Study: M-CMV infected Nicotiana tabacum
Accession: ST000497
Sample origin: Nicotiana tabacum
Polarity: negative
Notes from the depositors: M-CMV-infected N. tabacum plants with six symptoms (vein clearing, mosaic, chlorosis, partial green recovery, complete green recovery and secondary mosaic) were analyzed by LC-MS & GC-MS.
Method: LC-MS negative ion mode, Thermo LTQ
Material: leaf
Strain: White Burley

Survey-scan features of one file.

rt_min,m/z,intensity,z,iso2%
4.15,724.3,6.0e2,-,-
4.15,717.3,5.8e2,-,-
4.15,739.2,5.1e2,-,-
4.16,317.4,2.9e3,-,-
4.16,449.2,2.5e3,-,-
4.16,390.1,1.8e3,-,-
4.16,389.2,1.6e3,-,-
4.16,432.8,1.5e3,-,-
4.16,341.1,1.5e3,-,-
4.16,799.4,7.9e2,-,-
4.16,693.0,6.7e2,-,-
4.16,697.3,5.5e2,-,-
4.16,495.3,5.4e2,-,-
4.16,749.5,5.3e2,-,-
4.16,622.6,5.2e2,-,-
4.16,722.8,5.1e2,-,-
4.17,678.6,2.9e3,1,-
4.17,297.4,2.8e3,-,-
4.17,154.3,2.7e3,-,-
4.17,459.3,2.1e3,1,-
4.17,699.4,2.1e3,1,-
4.17,384.8,1.1e3,-,-
4.17,943.4,1.1e3,-,-
4.17,716.6,8.9e2,-,-
4.17,663.5,8.3e2,-,-
4.17,737.5,6.8e2,-,-
4.17,251.3,6.2e2,-,-
4.17,868.2,6.1e2,-,-
4.17,867.2,5.2e2,-,-
4.18,447.2,1.3e3,-,-
4.18,469.2,9.3e2,-,-
4.18,657.5,8.2e2,-,-
4.18,314.3,7.9e2,-,-
4.18,724.8,6.6e2,-,-
4.18,623.3,6.1e2,-,-
4.18,414.4,5.4e2,-,-
4.18,573.2,5.4e2,-,-
4.19,489.3,2.3e3,-,-
4.19,313.1,1.9e3,-,-
4.19,541.3,1.2e3,-,-
4.19,533.3,1.1e3,-,-
4.19,473.3,9.5e2,-,-
4.19,603.3,6.7e2,-,-
4.19,828.2,6.1e2,-,-
4.19,910.4,5.7e2,-,-
4.19,595.1,5.3e2,-,-
4.19,581.2,5.2e2,-,-
4.19,803.4,3.7e3,1,-
4.19,347.3,2.4e3,-,-
4.19,323.3,2.2e3,-,-
4.19,763.6,1.2e3,1,-
4.19,731.4,6.6e2,1,-
4.19,259.0,6.2e2,-,-
4.19,537.2,6.2e2,-,-
4.19,509.2,6.0e2,-,-
4.19,660.6,5.7e2,-,-
4.19,236.5,5.2e2,-,-
4.19,944.1,5.1e2,-,-
4.20,336.1,3.8e3,1,-
4.20,359.2,2.7e3,1,-
4.20,315.2,1.9e3,-,-
4.20,392.6,8.4e2,-,-
4.20,817.6,7.5e2,-,-
4.20,560.9,7.3e2,-,-
4.20,831.5,6.7e2,-,-
4.20,567.3,6.0e2,-,-
4.21,178.3,9.6e2,-,-
4.21,645.5,6.9e2,-,-
4.21,386.5,6.5e2,-,-
4.21,529.3,6.3e2,-,-
4.22,427.3,2.4e3,1,-
4.22,231.1,1.3e3,-,-
4.22,264.9,1.2e3,-,-
4.23,321.2,5.0e3,1,-
4.23,144.2,2.4e3,-,-
4.23,605.3,1.7e3,1,-
4.23,433.2,1.6e3,-,-
4.23,220.2,1.2e3,-,-
4.23,417.0,4.5e3,1,-
4.23,90.2,2.4e3,-,-
4.23,289.1,1.9e3,-,-
4.23,467.2,9.9e2,-,-
4.23,627.3,9.4e2,1,-
4.23,314.6,7.2e2,-,-
4.23,516.7,6.6e2,-,-
4.23,833.5,6.6e2,-,-
4.23,522.4,6.1e2,-,-
4.23,681.4,5.5e2,-,-
4.24,417.2,4.4e3,1,-
4.24,474.3,2.1e3,1,-
4.24,476.2,1.2e3,-,-
4.24,379.1,1.0e3,-,-
4.24,461.4,8.7e2,-,-
4.24,477.2,7.0e2,-,-
4.24,500.6,6.6e2,-,-
4.25,371.2,1.8e3,-,-
4.25,706.3,5.1e2,-,-
4.26,236.1,4.8e3,1,-
4.26,357.1,1.8e3,1,-
4.26,356.4,1.7e3,-,-
